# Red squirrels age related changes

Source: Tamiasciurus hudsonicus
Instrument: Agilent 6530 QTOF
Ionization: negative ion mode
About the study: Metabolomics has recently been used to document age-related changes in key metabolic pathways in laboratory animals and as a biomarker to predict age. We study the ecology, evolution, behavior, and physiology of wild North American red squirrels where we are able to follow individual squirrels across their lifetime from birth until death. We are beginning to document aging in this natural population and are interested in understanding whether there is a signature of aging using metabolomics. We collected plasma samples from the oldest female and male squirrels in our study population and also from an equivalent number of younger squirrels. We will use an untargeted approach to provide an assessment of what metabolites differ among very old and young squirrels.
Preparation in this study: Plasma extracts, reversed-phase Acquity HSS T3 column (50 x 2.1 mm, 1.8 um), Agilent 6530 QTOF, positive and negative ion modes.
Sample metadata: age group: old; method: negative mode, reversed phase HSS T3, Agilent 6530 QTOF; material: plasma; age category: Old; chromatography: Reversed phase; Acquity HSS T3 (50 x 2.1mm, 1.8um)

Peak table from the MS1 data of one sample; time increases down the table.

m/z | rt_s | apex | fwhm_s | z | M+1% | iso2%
547.317 | 1311 | 5.0e3 | 3 | 1 | 29 | 40
854.557 | 1311 | 3.8e3 | 3 | 1 | 60 | -
328.100 | 1311 | 3.7e3 | 4 | - | - | -
589.290 | 1311 | 2.9e3 | 3 | - | - | -
784.478 | 1311 | 2.0e3 | 3 | - | - | -
120.996 | 1312 | 8.8e3 | 4 | - | - | -
359.114 | 1312 | 5.4e3 | 4 | 1 | 26 | -
620.275 | 1312 | 5.2e3 | 4 | - | - | -
498.266 | 1312 | 4.3e3 | 4 | - | - | -
809.589 | 1312 | 4.0e3 | 3 | 1 | 54 | -
812.544 | 1312 | 3.9e3 | 3 | 1 | 61 | -
698.293 | 1312 | 3.8e3 | 5 | - | - | -
487.309 | 1312 | 2.2e3 | 7 | - | - | -
745.414 | 1312 | 1.5e3 | 4 | - | - | -
555.298 | 1312 | 7.2e3 | 3 | - | - | -
526.316 | 1312 | 7.2e3 | 4 | 1 | 25 | -
502.294 | 1312 | 6.4e3 | 4 | - | - | -
634.247 | 1312 | 6.2e3 | 4 | 1 | 46 | 15
648.263 | 1312 | 5.8e3 | 4 | 1 | 40 | -
878.524 | 1312 | 5.4e3 | 2 | 1 | 54 | 36
397.175 | 1312 | 4.5e3 | 4 | 1 | 36 | -
284.224 | 1312 | 3.6e3 | 4 | - | - | -
465.291 | 1312 | 2.1e3 | 5 | - | - | -
622.278 | 1312 | 1.9e3 | 4 | - | - | -
689.391 | 1312 | 1.7e3 | 5 | 1 | 55 | -
692.273 | 1312 | 1.6e3 | 3 | - | - | -
617.475 | 1313 | 4.8e3 | 3 | 1 | 39 | -
243.196 | 1313 | 4.4e3 | 4 | - | - | -
882.545 | 1313 | 4.4e3 | 3 | 1 | 58 | 18
946.616 | 1313 | 2.4e3 | 3 | 1 | 65 | 37
611.372 | 1313 | 1.5e3 | 4 | - | - | -
521.384 | 1313 | 9.8e3 | 3 | 1 | 40 | -
991.581 | 1313 | 8.4e3 | 3 | 1 | 56 | 21
411.069 | 1313 | 5.1e3 | 3 | 1 | 22 | -
848.541 | 1313 | 2.3e3 | 4 | - | - | -
449.155 | 1313 | 1.9e3 | 3 | - | - | -
606.303 | 1314 | 5.2e3 | 6 | - | - | -
663.319 | 1314 | 3.7e3 | 3 | 1 | 48 | -
542.253 | 1314 | 2.4e3 | 4 | - | - | -
401.042 | 1314 | 1.7e3 | 4 | - | - | -
574.186 | 1314 | 1.5e3 | 4 | - | - | -
697.430 | 1314 | 7.4e3 | 5 | 1 | 45 | -
967.580 | 1314 | 6.2e3 | 3 | 1 | 59 | 23
807.508 | 1314 | 4.1e3 | 3 | 1 | 55 | -
478.297 | 1314 | 2.9e3 | 6 | - | - | -
858.538 | 1314 | 2.1e3 | 5 | - | - | -
962.504 | 1314 | 1.7e3 | 3 | - | - | -
949.537 | 1314 | 1.5e3 | 2 | 1 | 90 | -
852.471 | 1315 | 8.1e3 | 3 | 1 | 57 | -
380.201 | 1315 | 6.0e3 | 3 | - | - | -
874.468 | 1315 | 3.6e3 | 3 | - | - | -
610.250 | 1315 | 3.4e3 | 6 | 1 | 46 | 23
938.507 | 1315 | 2.0e3 | 4 | 1 | 54 | -
928.489 | 1315 | 1.7e3 | 4 | 1 | 58 | 56
675.359 | 1315 | 1.6e3 | 3 | - | - | -
73.030 | 1315 | 8.7e3 | 3 | - | - | -
416.173 | 1315 | 7.1e3 | 3 | 1 | 41 | -
540.040 | 1315 | 5.5e3 | 2 | - | - | -
538.044 | 1315 | 5.1e3 | 2 | - | - | -
475.133 | 1315 | 2.8e3 | 3 | 1 | 32 | -
507.154 | 1315 | 2.6e3 | 4 | - | - | -
624.261 | 1315 | 2.6e3 | 5 | - | - | -
838.336 | 1315 | 2.5e3 | 2 | - | - | -
614.224 | 1315 | 2.4e3 | 3 | 1 | 51 | -
845.375 | 1315 | 2.2e3 | 3 | - | - | -
839.351 | 1315 | 2.2e3 | 2 | - | - | -
257.212 | 1315 | 2.0e3 | 4 | - | - | -
153.869 | 1315 | 1.8e3 | 3 | - | - | -
534.096 | 1315 | 1.7e3 | 2 | - | - | -
440.196 | 1315 | 1.6e3 | 4 | - | - | -
835.354 | 1315 | 1.6e3 | 3 | - | - | -
357.264 | 1316 | 8.0e3 | 3 | 1 | 27 | -
889.546 | 1316 | 4.5e3 | 5 | 1 | 65 | -
531.133 | 1316 | 3.2e3 | 5 | 1 | 39 | -
506.129 | 1316 | 2.7e3 | 4 | - | - | -
765.411 | 1316 | 1.9e3 | 4 | - | - | -
517.114 | 1316 | 1.8e3 | 3 | 1 | 41 | -
422.111 | 1316 | 1.8e3 | 6 | - | - | -
503.143 | 1316 | 1.6e3 | 5 | 1 | 37 | -
450.264 | 1316 | 9.1e3 | 4 | - | - | -
727.447 | 1316 | 7.0e3 | 3 | 1 | 44 | 21
271.228 | 1316 | 6.4e3 | 4 | - | - | -
889.552 | 1316 | 4.1e3 | 5 | 1 | 72 | -
513.176 | 1316 | 3.9e3 | 5 | 1 | 29 | 15
842.553 | 1316 | 3.1e3 | 3 | 1 | 66 | -
531.137 | 1316 | 2.7e3 | 5 | 1 | 45 | -
572.282 | 1316 | 2.7e3 | 3 | 1 | 43 | -
749.427 | 1316 | 2.4e3 | 4 | - | - | -
771.412 | 1316 | 1.7e3 | 4 | - | - | -
590.288 | 1316 | 1.5e3 | 2 | - | - | -
578.255 | 1316 | 1.4e3 | 3 | 1 | 47 | -
371.222 | 1317 | 5.0e3 | 3 | 1 | 27 | -
285.242 | 1317 | 3.2e3 | 9 | - | - | -
155.108 | 1317 | 2.0e3 | 3 | - | - | -
518.259 | 1317 | 1.7e3 | 5 | - | - | -
866.552 | 1317 | 1.5e3 | 4 | - | - | -
305.248 | 1317 | 4.7e3 | 4 | 1 | 27 | -
401.252 | 1317 | 2.2e3 | 3 | - | - | -
432.292 | 1317 | 1.7e3 | 2 | - | - | -
596.277 | 1317 | 1.5e3 | 7 | - | - | -
309.175 | 1318 | 6.3e3 | 13 | 1 | 17 | -
465.286 | 1318 | 5.1e3 | 2 | - | - | -
433.294 | 1318 | 4.9e3 | 5 | 1 | 33 | -
293.213 | 1318 | 4.0e3 | 4 | - | - | -
385.294 | 1318 | 1.6e3 | 4 | - | - | -
269.212 | 1318 | 3.3e3 | 8 | - | - | -
497.295 | 1318 | 2.6e3 | 3 | - | - | -
381.257 | 1318 | 2.2e3 | 2 | - | - | -
699.382 | 1318 | 1.7e3 | 4 | - | - | -
931.519 | 1318 | 1.7e3 | 23 | 1 | 51 | -
132.940 | 1318 | 1.7e3 | 6 | - | - | -
498.318 | 1319 | 4.1e3 | 3 | 1 | 39 | -
321.242 | 1319 | 7.8e3 | 4 | 1 | 25 | -
816.575 | 1320 | 7.6e3 | 3 | 1 | 49 | 13
896.532 | 1320 | 3.3e3 | 3 | 1 | 67 | -
449.294 | 1320 | 3.1e3 | 3 | - | - | -
690.279 | 1320 | 2.2e3 | 4 | - | - | -
701.319 | 1320 | 2.2e3 | 6 | 1 | 41 | -
768.294 | 1320 | 2.2e3 | 3 | - | - | -
363.223 | 1320 | 2.1e3 | 3 | - | - | -
868.569 | 1320 | 1.9e3 | 5 | 1 | 53 | -
762.276 | 1320 | 1.7e3 | 4 | - | - | -
687.407 | 1320 | 1.7e3 | 4 | 1 | 52 | -
345.244 | 1320 | 1.6e3 | 4 | - | - | -
636.261 | 1320 | 7.8e3 | 4 | 1 | 42 | 16
622.291 | 1320 | 6.6e3 | 4 | 1 | 30 | 38
700.307 | 1320 | 6.5e3 | 3 | - | - | -
908.581 | 1320 | 1.6e3 | 2 | 1 | 57 | 36
712.263 | 1320 | 1.6e3 | 5 | - | - | -
504.309 | 1321 | 7.8e3 | 4 | - | - | -
650.279 | 1321 | 7.6e3 | 4 | 1 | 46 | 15
389.252 | 1321 | 6.0e3 | 3 | 1 | 29 | -
635.414 | 1321 | 3.2e3 | 3 | 1 | 55 | -
694.291 | 1321 | 2.7e3 | 5 | - | - | -
836.543 | 1321 | 3.6e3 | 3 | - | - | -
519.367 | 1321 | 3.6e3 | 3 | - | - | -
650.391 | 1321 | 1.9e3 | 3 | - | - | -
161.045 | 1321 | 1.4e3 | 6 | - | - | -
361.238 | 1322 | 8.0e3 | 4 | 1 | 21 | -
129.936 | 1322 | 3.2e3 | 6 | - | - | -
649.396 | 1322 | 3.0e3 | 3 | - | - | -
257.211 | 1322 | 2.4e3 | 2 | - | - | -
880.568 | 1322 | 1.8e3 | 4 | 1 | 67 | -
391.287 | 1322 | 9.0e3 | 10 | 1 | 31 | 18
325.237 | 1322 | 6.3e3 | 3 | - | - | -
314.119 | 1322 | 5.4e3 | 3 | 1 | 22 | -
119.036 | 1322 | 5.3e3 | 9 | - | - | -
378.270 | 1322 | 4.4e3 | 8 | - | - | -
173.926 | 1322 | 4.0e3 | 6 | - | - | -
957.594 | 1322 | 3.6e3 | 3 | 1 | 54 | -
518.285 | 1322 | 3.3e3 | 3 | - | - | -
487.336 | 1322 | 2.8e3 | 2 | - | - | -
491.370 | 1322 | 2.7e3 | 3 | - | - | -
517.298 | 1322 | 2.6e3 | 5 | - | - | -
646.291 | 1322 | 2.3e3 | 5 | 1 | 38 | 65
860.539 | 1322 | 1.7e3 | 3 | - | - | -
899.585 | 1322 | 1.5e3 | 2 | 1 | 57 | -
353.202 | 1322 | 1.5e3 | 3 | - | - | -
656.319 | 1323 | 9.9e3 | 4 | 1 | 39 | 10
516.286 | 1323 | 9.6e3 | 4 | - | - | -
544.267 | 1323 | 9.1e3 | 3 | 1 | 36 | -
381.260 | 1323 | 6.0e3 | 6 | 1 | 20 | -
685.394 | 1323 | 4.2e3 | 3 | 1 | 41 | -
594.307 | 1323 | 3.5e3 | 4 | - | - | -
674.277 | 1323 | 3.0e3 | 4 | - | - | -
660.262 | 1323 | 2.8e3 | 4 | 1 | 53 | -
953.559 | 1323 | 2.8e3 | 3 | 1 | 59 | -
534.238 | 1323 | 2.4e3 | 3 | - | - | -
653.384 | 1323 | 2.3e3 | 3 | - | - | -
724.306 | 1323 | 2.2e3 | 4 | 1 | 45 | -
134.864 | 1323 | 2.0e3 | 5 | - | - | -
595.303 | 1323 | 1.9e3 | 5 | - | - | -
179.056 | 1323 | 1.8e3 | 12 | - | - | -
303.233 | 1323 | 1.4e3 | 7 | - | - | -
689.392 | 1323 | 1.4e3 | 4 | 1 | 57 | -
977.565 | 1323 | 3.2e3 | 3 | 1 | 48 | -
438.264 | 1323 | 2.2e3 | 3 | - | - | -
576.204 | 1323 | 2.2e3 | 4 | 1 | 42 | -
215.032 | 1323 | 1.8e3 | 10 | - | - | -
451.323 | 1323 | 1.7e3 | 2 | - | - | -
98.940 | 1323 | 1.6e3 | 7 | - | - | -
568.269 | 1324 | 6.8e3 | 4 | - | - | -
583.327 | 1324 | 3.9e3 | 4 | - | - | -
460.364 | 1324 | 3.4e3 | 3 | - | - | -
163.897 | 1324 | 2.7e3 | 10 | - | - | -
347.255 | 1324 | 2.6e3 | 3 | - | - | -
981.590 | 1324 | 2.0e3 | 3 | 1 | 47 | -
600.207 | 1324 | 2.3e3 | 3 | - | - | -
128.950 | 1324 | 2.1e3 | 6 | - | - | -
119.908 | 1324 | 1.9e3 | 10 | - | - | -
369.233 | 1325 | 2.2e3 | 3 | - | - | -
449.311 | 1325 | 1.8e3 | 5 | - | - | -
132.941 | 1325 | 1.5e3 | 3 | - | - | -
131.944 | 1325 | 4.3e3 | 12 | - | - | -
407.287 | 1325 | 4.2e3 | 4 | 1 | 33 | -
552.329 | 1325 | 3.8e3 | 3 | 1 | 48 | -
469.317 | 1325 | 2.8e3 | 3 | 1 | 29 | -
856.567 | 1325 | 2.3e3 | 4 | - | - | -
389.163 | 1325 | 1.8e3 | 4 | - | - | -
455.256 | 1326 | 2.7e3 | 16 | - | - | -
379.261 | 1326 | 2.4e3 | 3 | - | - | -
312.172 | 1326 | 1.5e3 | 7 | - | - | -
575.357 | 1326 | 1.5e3 | 3 | - | - | -
357.264 | 1326 | 7.8e3 | 3 | 1 | 25 | -
518.256 | 1326 | 5.9e3 | 3 | 1 | 38 | -
435.310 | 1326 | 2.9e3 | 4 | 1 | 40 | -
854.550 | 1326 | 2.5e3 | 2 | - | - | -
622.292 | 1327 | 5.6e3 | 3 | - | - | -
269.212 | 1327 | 4.8e3 | 3 | 1 | 19 | -
700.308 | 1327 | 4.6e3 | 3 | - | - | -
345.243 | 1327 | 4.2e3 | 3 | 1 | 23 | -
840.519 | 1327 | 3.2e3 | 2 | - | - | -
637.265 | 1327 | 3.0e3 | 3 | - | - | -
694.288 | 1327 | 2.3e3 | 3 | - | - | -
841.512 | 1327 | 1.6e3 | 3 | - | - | -
650.278 | 1327 | 6.7e3 | 5 | 1 | 49 | 17
365.231 | 1327 | 4.8e3 | 3 | 1 | 22 | -
281.173 | 1327 | 4.4e3 | 2 | - | - | -
816.576 | 1327 | 3.9e3 | 3 | 1 | 55 | -
227.201 | 1327 | 3.7e3 | 3 | 1 | 19 | -
868.571 | 1327 | 3.0e3 | 3 | - | - | -
621.366 | 1327 | 1.8e3 | 4 | - | - | -
790.531 | 1327 | 1.5e3 | 2 | - | - | -
732.521 | 1328 | 3.4e3 | 2 | 1 | 49 | -
401.143 | 1328 | 3.0e3 | 4 | - | - | -
361.117 | 1328 | 1.8e3 | 2 | - | - | -
669.418 | 1328 | 1.8e3 | 2 | - | - | -
667.409 | 1328 | 1.5e3 | 3 | 1 | 44 | -
367.245 | 1328 | 6.8e3 | 9 | - | - | -
489.358 | 1328 | 4.6e3 | 2 | - | - | -
382.183 | 1328 | 2.2e3 | 7 | - | - | -
259.191 | 1328 | 2.0e3 | 3 | - | - | -
386.198 | 1329 | 4.8e3 | 3 | - | - | -
491.371 | 1329 | 2.6e3 | 3 | 1 | 31 | -
842.590 | 1329 | 4.2e3 | 4 | 1 | 51 | -
407.280 | 1329 | 1.5e3 | 11 | - | - | -
335.231 | 1330 | 6.3e3 | 8 | 1 | 24 | 32
279.229 | 1330 | 2.6e3 | 5 | - | - | -
602.303 | 1330 | 1.5e3 | 7 | - | - | -
323.258 | 1330 | 1.5e3 | 3 | - | - | -
249.186 | 1330 | 6.9e3 | 3 | 1 | 23 | -
580.303 | 1330 | 5.8e3 | 6 | - | - | -
576.204 | 1330 | 5.0e3 | 3 | 1 | 36 | -
600.205 | 1331 | 3.1e3 | 3 | 1 | 41 | -
441.321 | 1331 | 3.0e3 | 5 | 1 | 28 | -
470.311 | 1331 | 2.5e3 | 3 | - | - | -
469.318 | 1331 | 7.9e3 | 3 | - | - | -
295.228 | 1331 | 7.4e3 | 4 | 1 | 18 | -
431.313 | 1331 | 3.6e3 | 3 | 1 | 30 | -
490.298 | 1331 | 3.2e3 | 3 | - | - | -
297.395 | 1331 | 1.4e3 | 9 | - | - | -
225.185 | 1332 | 8.1e3 | 8 | 1 | 13 | -
333.220 | 1332 | 7.2e3 | 8 | 1 | 25 | -
544.270 | 1332 | 6.9e3 | 3 | 1 | 28 | -
568.270 | 1332 | 4.9e3 | 4 | 1 | 28 | -
480.312 | 1332 | 4.8e3 | 5 | - | - | -
451.307 | 1332 | 4.7e3 | 4 | - | - | -
794.591 | 1332 | 4.1e3 | 4 | 1 | 53 | -
626.278 | 1332 | 3.6e3 | 4 | - | - | -
792.572 | 1332 | 2.2e3 | 3 | - | - | -
481.322 | 1332 | 1.7e3 | 6 | - | - | -
577.372 | 1332 | 1.6e3 | 5 | - | - | -
134.864 | 1332 | 1.5e3 | 4 | - | - | -
608.320 | 1332 | 1.0e4 | 4 | - | - | -
526.293 | 1332 | 3.2e3 | 3 | 1 | 37 | -
947.616 | 1332 | 2.0e3 | 3 | - | - | -
293.179 | 1332 | 1.6e3 | 4 | - | - | -
129.936 | 1332 | 1.5e3 | 8 | - | - | -
397.295 | 1333 | 6.2e3 | 3 | - | - | -
351.252 | 1333 | 4.4e3 | 4 | 1 | 26 | -
455.265 | 1333 | 3.1e3 | 6 | 1 | 29 | -
844.574 | 1333 | 3.0e3 | 4 | 1 | 62 | 27
546.319 | 1333 | 2.5e3 | 3 | - | - | -
571.324 | 1333 | 2.2e3 | 4 | 1 | 38 | -
311.254 | 1333 | 1.9e3 | 9 | - | - | -
868.571 | 1333 | 3.9e3 | 3 | 1 | 46 | -
622.292 | 1333 | 3.4e3 | 4 | - | - | -
700.307 | 1333 | 2.8e3 | 5 | 1 | 47 | -
305.247 | 1333 | 2.7e3 | 3 | 1 | 26 | -
366.263 | 1333 | 2.3e3 | 4 | - | - | -
371.220 | 1333 | 2.2e3 | 3 | - | - | -
870.582 | 1333 | 2.1e3 | 6 | - | - | -
595.378 | 1333 | 2.0e3 | 5 | - | - | -
624.288 | 1333 | 1.9e3 | 5 | - | - | -
336.232 | 1333 | 1.4e3 | 5 | - | - | -
213.186 | 1334 | 6.7e3 | 3 | - | - | -
257.212 | 1334 | 6.0e3 | 3 | - | - | -
894.588 | 1334 | 2.3e3 | 3 | 1 | 52 | 33
464.281 | 1334 | 1.8e3 | 5 | - | - | -
117.928 | 1334 | 1.7e3 | 7 | - | - | -
620.319 | 1334 | 1.6e3 | 5 | - | - | -
694.288 | 1334 | 1.5e3 | 4 | - | - | -
367.246 | 1334 | 7.7e3 | 6 | 1 | 24 | -
347.258 | 1334 | 2.5e3 | 2 | - | - | -
379.269 | 1334 | 2.0e3 | 6 | - | - | -
163.897 | 1334 | 1.8e3 | 5 | - | - | -
144.923 | 1335 | 6.7e3 | 6 | 1 | 17 | -
582.317 | 1335 | 3.7e3 | 3 | - | - | -
507.334 | 1335 | 3.5e3 | 3 | 1 | 31 | -
863.560 | 1335 | 2.4e3 | 9 | - | - | -
840.527 | 1335 | 2.0e3 | 3 | - | - | -
119.908 | 1335 | 1.6e3 | 5 | - | - | -
498.310 | 1335 | 1.5e3 | 3 | - | - | -
465.306 | 1335 | 1.5e3 | 8 | 1 | 50 | -
580.316 | 1335 | 8.3e3 | 4 | - | - | -
882.585 | 1335 | 8.1e3 | 4 | 1 | 53 | 27
551.358 | 1335 | 6.1e3 | 5 | - | - | -
381.260 | 1335 | 4.3e3 | 5 | - | - | -
658.335 | 1335 | 3.3e3 | 4 | 1 | 39 | -
134.892 | 1335 | 3.2e3 | 5 | - | - | -
275.169 | 1335 | 2.3e3 | 5 | - | - | -
174.955 | 1335 | 2.2e3 | 6 | - | - | -
485.262 | 1335 | 1.8e3 | 4 | - | - | -
439.308 | 1335 | 1.8e3 | 11 | - | - | -
908.600 | 1336 | 5.0e3 | 3 | 1 | 50 | -
489.353 | 1336 | 5.0e3 | 4 | - | - | -
463.179 | 1336 | 3.2e3 | 3 | 1 | 32 | -
749.494 | 1336 | 3.1e3 | 3 | - | - | -
446.182 | 1336 | 1.6e3 | 4 | - | - | -
727.510 | 1336 | 1.6e3 | 2 | - | - | -
593.275 | 1336 | 1.5e3 | 3 | - | - | -
423.306 | 1336 | 1.5e3 | 3 | - | - | -
128.950 | 1336 | 1.5e3 | 6 | - | - | -
411.309 | 1336 | 2.5e3 | 6 | - | - | -
880.567 | 1336 | 2.1e3 | 3 | 1 | 48 | -
397.172 | 1336 | 2.0e3 | 4 | - | - | -
313.169 | 1336 | 1.9e3 | 4 | - | - | -
110.976 | 1336 | 1.7e3 | 6 | - | - | -
733.382 | 1336 | 1.6e3 | 3 | - | - | -
520.271 | 1336 | 1.5e3 | 5 | - | - | -
403.260 | 1336 | 1.5e3 | 2 | - | - | -
614.345 | 1337 | 1.0e4 | 3 | 1 | 39 | 11
502.293 | 1337 | 9.6e3 | 4 | - | - | -
577.374 | 1337 | 8.1e3 | 3 | - | - | -
361.236 | 1337 | 7.3e3 | 3 | - | - | -
598.289 | 1337 | 4.1e3 | 2 | - | - | -
676.306 | 1337 | 3.6e3 | 3 | 1 | 33 | -
426.173 | 1337 | 1.9e3 | 7 | - | - | -
600.290 | 1337 | 1.5e3 | 2 | - | - | -
792.575 | 1337 | 9.4e3 | 3 | 1 | 46 | -
626.278 | 1337 | 7.4e3 | 6 | 1 | 43 | -
612.262 | 1337 | 6.2e3 | 6 | 1 | 36 | -
806.503 | 1337 | 3.0e3 | 4 | 1 | 67 | -
511.295 | 1337 | 3.0e3 | 6 | - | - | -
376.157 | 1337 | 2.5e3 | 2 | - | - | -
643.531 | 1337 | 2.1e3 | 3 | - | - | -
517.354 | 1338 | 5.5e3 | 5 | 1 | 35 | -
487.296 | 1338 | 5.1e3 | 6 | 1 | 40 | -
409.277 | 1338 | 4.9e3 | 3 | 1 | 33 | -
693.425 | 1338 | 4.6e3 | 2 | - | - | -
481.316 | 1338 | 4.0e3 | 6 | 1 | 24 | -
629.517 | 1338 | 2.8e3 | 3 | 1 | 62 | -
441.181 | 1338 | 2.6e3 | 2 | - | - | -
445.176 | 1338 | 2.4e3 | 2 | - | - | -
343.083 | 1338 | 9.9e3 | 4 | 1 | 20 | -
469.346 | 1338 | 1.5e3 | 3 | - | - | -
528.294 | 1339 | 1.5e3 | 3 | - | - | -
597.451 | 1339 | 2.5e3 | 3 | 1 | 52 | -
336.255 | 1339 | 1.8e3 | 2 | - | - | -
255.229 | 1339 | 1.5e3 | 6 | - | - | -
956.547 | 1340 | 1.0e4 | 3 | 1 | 80 | 47
389.270 | 1340 | 8.0e3 | 4 | - | - | -
701.340 | 1340 | 3.8e3 | 3 | - | - | -
703.339 | 1340 | 2.0e3 | 3 | - | - | -
467.334 | 1340 | 1.7e3 | 2 | 1 | 42 | -
463.307 | 1340 | 1.6e3 | 3 | - | - | -
621.395 | 1340 | 7.3e3 | 3 | 1 | 44 | -
820.554 | 1340 | 6.3e3 | 2 | 1 | 59 | -
295.227 | 1340 | 6.0e3 | 4 | 1 | 23 | -
822.574 | 1340 | 2.1e3 | 3 | - | - | -
717.494 | 1340 | 1.8e3 | 4 | - | - | -
973.625 | 1341 | 9.3e3 | 3 | 1 | 46 | 20
275.200 | 1341 | 6.2e3 | 3 | - | - | -
487.340 | 1341 | 5.5e3 | 3 | 1 | 35 | -
806.513 | 1341 | 2.7e3 | 3 | - | - | -
520.270 | 1341 | 2.6e3 | 4 | - | - | -
447.134 | 1341 | 1.9e3 | 3 | - | - | -
931.543 | 1341 | 1.6e3 | 3 | - | - | -
997.625 | 1341 | 7.7e3 | 4 | 1 | 56 | -
365.266 | 1341 | 4.2e3 | 5 | 1 | 28 | -
428.132 | 1341 | 2.1e3 | 3 | - | - | -
472.157 | 1341 | 1.8e3 | 4 | - | - | -
399.127 | 1341 | 1.6e3 | 4 | - | - | -
423.311 | 1342 | 8.1e3 | 4 | 1 | 30 | -
676.300 | 1342 | 5.1e3 | 4 | 1 | 37 | -
342.265 | 1342 | 2.2e3 | 3 | - | - | -
800.506 | 1342 | 2.0e3 | 5 | 1 | 53 | -
313.272 | 1342 | 1.5e3 | 4 | - | - | -
746.532 | 1342 | 1.5e3 | 2 | 1 | 61 | -
460.284 | 1342 | 1.0e4 | 3 | - | - | -
670.393 | 1342 | 7.5e3 | 3 | 1 | 39 | -
365.269 | 1342 | 5.4e3 | 5 | 1 | 22 | -
319.190 | 1342 | 3.9e3 | 3 | - | - | -
353.201 | 1342 | 2.9e3 | 7 | 1 | 20 | -
598.291 | 1342 | 2.1e3 | 5 | - | - | -
380.131 | 1342 | 2.1e3 | 3 | - | - | -
660.357 | 1342 | 2.0e3 | 4 | - | - | -
583.473 | 1342 | 2.0e3 | 3 | 1 | 53 | -
856.519 | 1342 | 1.7e3 | 4 | 1 | 82 | -
599.313 | 1342 | 1.5e3 | 5 | - | - | -
